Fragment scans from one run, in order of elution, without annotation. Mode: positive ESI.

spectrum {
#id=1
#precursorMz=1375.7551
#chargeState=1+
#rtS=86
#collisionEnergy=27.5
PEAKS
152.8517 ... 2
152.8652 ... 6
275.2220 ... 1
419.7606 ... 1
427.2011 ... 1
458.1550 ... 1
624.7495 ... 1
859.3328 ... 2
1262.0856 ... 1
1375.7703 ... 100
}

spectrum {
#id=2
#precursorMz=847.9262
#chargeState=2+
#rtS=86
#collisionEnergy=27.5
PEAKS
133.0864 ... 9
177.1124 ... 4
183.9905 ... 3
184.1027 ... 4
600.2401 ... 2
607.3702 ... 2
644.0682 ... 2
711.2361 ... 2
809.9493 ... 3
847.9290 ... 44
1468.8379 ... 3
1638.6704 ... 3
1655.9108 ... 59
1656.9050 ... 100
1657.8798 ... 14
}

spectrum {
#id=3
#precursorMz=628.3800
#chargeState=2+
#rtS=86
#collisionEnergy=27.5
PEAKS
87.0444 ... 23
89.0600 ... 100
91.9506 ... 21
95.0497 ... 5
99.0444 ... 5
111.0448 ... 9
113.0608 ... 9
130.0869 ... 5
131.0711 ... 6
133.0863 ... 79
142.7264 ... 4
150.3951 ... 4
155.0714 ... 7
177.1125 ... 19
195.1243 ... 5
199.0979 ... 7
217.1073 ... 4
219.1237 ... 4
239.1497 ... 4
243.1237 ... 5
283.1772 ... 7
301.3447 ... 4
331.1745 ... 4
484.1866 ... 4
892.2300 ... 4
1216.6337 ... 6
1217.6123 ... 5
}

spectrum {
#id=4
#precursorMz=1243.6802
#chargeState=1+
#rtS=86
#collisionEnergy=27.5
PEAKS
91.9508 ... 7
101.8828 ... 1
383.7440 ... 1
627.1425 ... 2
842.3705 ... 2
1243.6896 ... 100
}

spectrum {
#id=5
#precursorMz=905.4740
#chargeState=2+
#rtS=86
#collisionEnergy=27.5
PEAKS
196.8920 ... 4
905.4861 ... 99
1772.0067 ... 100
1773.0095 ... 26
}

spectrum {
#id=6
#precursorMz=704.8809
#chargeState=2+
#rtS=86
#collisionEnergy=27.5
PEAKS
113.0596 ... 9
117.5295 ... 8
120.1816 ... 8
121.4802 ... 8
131.0705 ... 8
133.0863 ... 100
137.0604 ... 12
155.0701 ... 10
177.1128 ... 20
191.7667 ... 9
264.9940 ... 8
277.1059 ... 10
321.1306 ... 23
358.7459 ... 8
358.9067 ... 8
365.1577 ... 18
409.1826 ... 20
423.1666 ... 8
453.2099 ... 21
497.2365 ... 31
538.2111 ... 9
541.2645 ... 25
585.2881 ... 22
845.4072 ... 13
908.0939 ... 11
933.4592 ... 22
977.4818 ... 9
1037.0621 ... 11
1039.5266 ... 11
1083.5385 ... 21
1127.5674 ... 29
1171.6064 ... 35
1215.6288 ... 45
1248.7892 ... 10
1259.6646 ... 37
1371.7150 ... 14
}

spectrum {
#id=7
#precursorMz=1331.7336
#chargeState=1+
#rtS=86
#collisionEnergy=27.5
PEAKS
91.9511 ... 6
110.0651 ... 1
147.9729 ... 6
219.1526 ... 2
254.3096 ... 2
881.6407 ... 2
984.1797 ... 2
1222.6283 ... 2
1331.7429 ... 100
}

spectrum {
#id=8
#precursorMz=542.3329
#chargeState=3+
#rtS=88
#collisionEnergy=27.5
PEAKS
144.4736 ... 51
167.7641 ... 57
177.7685 ... 63
187.9134 ... 74
210.6553 ... 66
423.8594 ... 98
680.1741 ... 86
912.8038 ... 100
}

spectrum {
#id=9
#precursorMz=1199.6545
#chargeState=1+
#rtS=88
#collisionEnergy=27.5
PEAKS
91.9486 ... 8
91.9544 ... 7
96.0396 ... 4
205.7592 ... 6
377.6851 ... 4
778.4988 ... 6
960.2585 ... 6
1199.6613 ... 100
}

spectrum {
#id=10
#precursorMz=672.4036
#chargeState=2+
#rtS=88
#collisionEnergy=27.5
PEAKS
95.0498 ... 6
99.0447 ... 4
107.0711 ... 2
111.0448 ... 8
113.0604 ... 7
130.0868 ... 3
131.0713 ... 6
133.0864 ... 100
137.0606 ... 7
151.0979 ... 3
155.0712 ... 9
157.0865 ... 3
175.0978 ... 6
177.1127 ... 27
195.1241 ... 6
199.0979 ... 7
221.1398 ... 6
237.8328 ... 2
239.1510 ... 9
243.1240 ... 5
283.1768 ... 5
287.1518 ... 5
327.2032 ... 5
331.1785 ... 4
371.2285 ... 4
375.2036 ... 3
390.5602 ... 2
416.6958 ... 2
868.2142 ... 3
963.5306 ... 3
1119.7924 ... 2
1304.6765 ... 7
1305.7035 ... 10
}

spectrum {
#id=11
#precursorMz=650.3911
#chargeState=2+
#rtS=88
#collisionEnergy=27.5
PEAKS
91.9497 ... 6
91.9549 ... 5
99.0442 ... 9
104.5540 ... 4
111.0445 ... 11
113.0602 ... 8
131.0708 ... 6
133.0863 ... 100
137.0606 ... 7
155.0708 ... 6
175.0970 ... 5
177.1127 ... 25
195.1232 ... 7
199.0968 ... 6
230.3842 ... 4
239.1498 ... 6
243.1222 ... 6
283.1770 ... 6
287.1501 ... 4
327.2022 ... 6
331.1744 ... 5
456.0628 ... 5
461.3192 ... 4
545.7144 ... 4
637.7636 ... 4
1260.6503 ... 5
1261.6781 ... 6
}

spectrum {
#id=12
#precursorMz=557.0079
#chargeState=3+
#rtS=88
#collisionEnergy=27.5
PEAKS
117.7962 ... 45
120.2890 ... 45
147.8781 ... 55
202.8650 ... 66
203.8089 ... 72
209.8515 ... 63
219.9537 ... 83
472.3177 ... 100
}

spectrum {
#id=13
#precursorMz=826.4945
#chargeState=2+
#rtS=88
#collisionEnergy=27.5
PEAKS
117.0909 ... 5
131.0702 ... 8
132.6849 ... 2
133.0863 ... 100
135.7181 ... 2
137.0595 ... 7
148.4921 ... 3
155.0700 ... 8
157.0860 ... 3
175.0968 ... 8
177.1129 ... 32
181.0858 ... 3
221.1403 ... 6
239.1489 ... 5
283.1755 ... 9
287.1510 ... 4
308.8070 ... 4
327.2036 ... 8
331.1760 ... 5
338.5408 ... 4
371.2288 ... 7
415.2560 ... 4
419.2293 ... 7
459.2860 ... 4
543.8087 ... 4
847.4818 ... 5
1120.3497 ... 4
1611.8593 ... 9
1612.8787 ... 43
1613.8802 ... 57
1614.8739 ... 8
}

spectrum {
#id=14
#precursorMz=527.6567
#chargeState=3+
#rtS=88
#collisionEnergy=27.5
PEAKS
119.8145 ... 31
122.3638 ... 38
135.5903 ... 42
159.8902 ... 41
250.9991 ... 53
291.0633 ... 100
350.0068 ... 64
387.8556 ... 61
417.5758 ... 63
594.1458 ... 66
633.7920 ... 69
743.0630 ... 88
}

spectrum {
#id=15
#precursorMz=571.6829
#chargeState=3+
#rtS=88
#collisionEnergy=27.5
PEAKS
133.0860 ... 73
147.7055 ... 64
173.5302 ... 73
206.4185 ... 71
264.1209 ... 85
316.2693 ... 80
554.4373 ... 100
}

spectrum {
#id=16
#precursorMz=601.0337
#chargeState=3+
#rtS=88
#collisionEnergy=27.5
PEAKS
133.0860 ... 100
157.8096 ... 26
277.0309 ... 40
448.2401 ... 39
513.3905 ... 42
568.9861 ... 40
751.6700 ... 47
796.4327 ... 46
}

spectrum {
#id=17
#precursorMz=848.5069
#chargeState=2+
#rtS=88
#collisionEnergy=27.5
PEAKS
117.0915 ... 6
127.7097 ... 5
131.0700 ... 8
133.0864 ... 100
155.0701 ... 6
169.2546 ... 6
177.1122 ... 30
202.3667 ... 7
219.9884 ... 6
239.1501 ... 8
283.1762 ... 12
327.2027 ... 9
371.2299 ... 10
452.8944 ... 9
539.8218 ... 9
680.1243 ... 8
969.1493 ... 9
1655.8944 ... 19
1656.9049 ... 79
1657.9056 ... 90
1658.8865 ... 14
}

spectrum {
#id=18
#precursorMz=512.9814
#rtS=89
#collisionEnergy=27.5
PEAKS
57.0180 ... 100
65.9957 ... 16
91.9530 ... 74
104.1074 ... 49
154.9887 ... 20
184.0742 ... 95
263.2760 ... 20
477.1883 ... 89
}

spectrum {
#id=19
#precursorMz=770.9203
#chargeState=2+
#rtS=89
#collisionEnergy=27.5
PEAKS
133.0865 ... 100
143.5259 ... 13
177.1129 ... 18
200.6029 ... 15
233.7596 ... 13
277.1056 ... 15
340.5649 ... 14
365.1584 ... 20
365.3755 ... 17
409.1847 ... 24
453.2129 ... 17
460.7854 ... 13
497.2378 ... 28
541.2615 ... 28
585.2858 ... 21
588.3663 ... 14
629.3176 ... 15
1127.5807 ... 15
1215.6179 ... 29
1259.6445 ... 40
1303.6469 ... 36
1347.6920 ... 23
1391.7255 ... 19
}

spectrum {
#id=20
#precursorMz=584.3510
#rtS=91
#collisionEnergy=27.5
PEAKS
80.0991 ... 22
89.0600 ... 100
91.9499 ... 68
91.9551 ... 31
118.8946 ... 25
133.0861 ... 37
145.9508 ... 26
465.1619 ... 30
508.3968 ... 39
}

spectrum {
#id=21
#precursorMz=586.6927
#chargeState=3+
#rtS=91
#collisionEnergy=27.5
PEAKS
125.2622 ... 60
133.0865 ... 100
145.7974 ... 64
152.3576 ... 71
165.3477 ... 76
177.6362 ... 75
}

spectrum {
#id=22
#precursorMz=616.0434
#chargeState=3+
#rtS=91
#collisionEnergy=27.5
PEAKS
133.0860 ... 89
161.9394 ... 57
183.6109 ... 55
334.0200 ... 66
356.2888 ... 80
373.4952 ... 76
803.4491 ... 88
939.9932 ... 100
980.5814 ... 82
}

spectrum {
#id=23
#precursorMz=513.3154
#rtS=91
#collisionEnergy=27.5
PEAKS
57.0155 ... 7
57.0180 ... 18
91.9496 ... 22
91.9549 ... 9
104.1075 ... 65
105.1110 ... 13
177.8655 ... 7
184.0740 ... 100
185.0777 ... 22
256.1387 ... 6
477.1881 ... 14
}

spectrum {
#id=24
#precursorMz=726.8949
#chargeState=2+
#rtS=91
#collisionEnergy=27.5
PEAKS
133.0865 ... 100
154.6621 ... 22
177.1121 ... 27
264.4843 ... 23
365.1611 ... 27
421.4794 ... 27
541.2680 ... 28
1127.5410 ... 27
1171.6104 ... 34
1215.6035 ... 30
}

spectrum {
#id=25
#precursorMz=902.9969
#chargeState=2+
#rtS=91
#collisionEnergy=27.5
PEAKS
129.8477 ... 46
133.0860 ... 84
138.7645 ... 43
357.4545 ... 72
504.5729 ... 81
702.0211 ... 88
918.0063 ... 85
1343.7118 ... 100
}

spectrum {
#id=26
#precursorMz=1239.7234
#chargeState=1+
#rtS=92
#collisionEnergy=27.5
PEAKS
89.0600 ... 34
91.9475 ... 46
91.9538 ... 100
279.1771 ... 26
386.7856 ... 32
475.2089 ... 26
500.7303 ... 37
}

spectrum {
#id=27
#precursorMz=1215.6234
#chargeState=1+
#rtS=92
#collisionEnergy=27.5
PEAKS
91.9478 ... 53
91.9542 ... 100
314.2673 ... 23
774.0546 ... 24
895.7100 ... 25
1009.9388 ... 27
1215.6124 ... 67
}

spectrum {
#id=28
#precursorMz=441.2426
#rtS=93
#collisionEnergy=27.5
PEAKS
91.9491 ... 25
91.9552 ... 7
212.0128 ... 5
219.1746 ... 8
223.1094 ... 7
279.9980 ... 5
343.9303 ... 6
358.8026 ... 5
441.2463 ... 100
}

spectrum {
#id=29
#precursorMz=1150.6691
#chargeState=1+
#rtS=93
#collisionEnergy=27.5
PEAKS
81.9232 ... 36
89.0599 ... 100
91.9492 ... 86
133.0861 ... 48
182.9091 ... 37
374.2068 ... 37
594.0251 ... 38
1005.4539 ... 38
}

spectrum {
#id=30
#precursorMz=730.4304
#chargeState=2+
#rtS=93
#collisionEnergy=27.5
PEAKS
129.2373 ... 8
133.0864 ... 100
177.1129 ... 23
225.8341 ... 9
292.7598 ... 10
463.2573 ... 11
778.6077 ... 11
}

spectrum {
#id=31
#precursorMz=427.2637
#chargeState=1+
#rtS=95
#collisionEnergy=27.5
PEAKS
427.1466 ... 1
427.2683 ... 100
}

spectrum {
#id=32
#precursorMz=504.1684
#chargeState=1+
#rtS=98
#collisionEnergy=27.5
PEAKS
125.0157 ... 8
146.0605 ... 73
175.0876 ... 5
179.0626 ... 5
203.1187 ... 8
207.0575 ... 3
219.1132 ... 2
238.1002 ... 6
267.0806 ... 100
298.1224 ... 4
504.1734 ... 13
}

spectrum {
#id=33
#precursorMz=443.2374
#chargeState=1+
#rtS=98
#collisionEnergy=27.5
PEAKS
58.9807 ... 5
91.9492 ... 10
175.1082 ... 7
180.1422 ... 6
296.9969 ... 6
339.0891 ... 7
435.8448 ... 7
443.2421 ... 100
}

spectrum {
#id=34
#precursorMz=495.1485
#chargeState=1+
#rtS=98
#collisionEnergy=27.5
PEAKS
55.0166 ... 6
91.9503 ... 6
134.9695 ... 3
145.0306 ... 3
147.8282 ... 3
194.2471 ... 3
276.9042 ... 3
339.2307 ... 3
459.1756 ... 4
495.1535 ... 100
}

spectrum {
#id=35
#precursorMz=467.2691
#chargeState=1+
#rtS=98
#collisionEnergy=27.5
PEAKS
51.9168 ... 2
51.9190 ... 5
60.9765 ... 2
79.0540 ... 2
91.9506 ... 7
151.1188 ... 2
220.8892 ... 2
245.7968 ... 2
249.2671 ... 2
467.2743 ... 100
}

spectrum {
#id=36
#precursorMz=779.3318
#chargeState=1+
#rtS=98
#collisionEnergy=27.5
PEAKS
89.0602 ... 22
91.9522 ... 28
133.0867 ... 11
756.0095 ... 16
764.0065 ... 14
779.3370 ... 100
}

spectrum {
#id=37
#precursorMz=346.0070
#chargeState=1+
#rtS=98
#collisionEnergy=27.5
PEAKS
56.9544 ... 40
91.9512 ... 72
115.1236 ... 73
193.8828 ... 50
232.0629 ... 70
301.9984 ... 54
302.0317 ... 100
}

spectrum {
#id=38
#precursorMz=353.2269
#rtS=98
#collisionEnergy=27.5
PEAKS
91.9484 ... 3
91.9543 ... 3
265.0471 ... 2
309.0360 ... 2
353.2303 ... 100
}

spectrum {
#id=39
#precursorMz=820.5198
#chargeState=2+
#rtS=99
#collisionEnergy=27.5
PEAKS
126.9011 ... 25
127.5129 ... 20
133.0860 ... 100
139.6167 ... 20
147.6006 ... 24
149.8229 ... 21
211.8469 ... 28
323.2590 ... 34
459.2156 ... 33
537.8077 ... 39
}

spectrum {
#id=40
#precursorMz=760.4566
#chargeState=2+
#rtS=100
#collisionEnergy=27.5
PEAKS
109.3092 ... 13
111.0444 ... 12
133.0861 ... 100
138.3658 ... 13
155.1154 ... 12
177.1128 ... 23
323.3310 ... 15
324.1884 ... 13
382.6584 ... 13
434.9055 ... 13
664.3213 ... 12
738.6274 ... 15
747.4918 ... 13
753.9246 ... 15
807.6123 ... 14
822.9605 ... 14
}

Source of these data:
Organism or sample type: Mus musculus
Acquired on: Thermo Q Exactive Orbitrap
Sample: material: blood plasma; medium: control diet; treatment: vehicle; sample source: Plasma; chromatography: Reversed phase; Thermo Acclaim C30 (150 x 2.1mm,3um); diet: ctrl
Data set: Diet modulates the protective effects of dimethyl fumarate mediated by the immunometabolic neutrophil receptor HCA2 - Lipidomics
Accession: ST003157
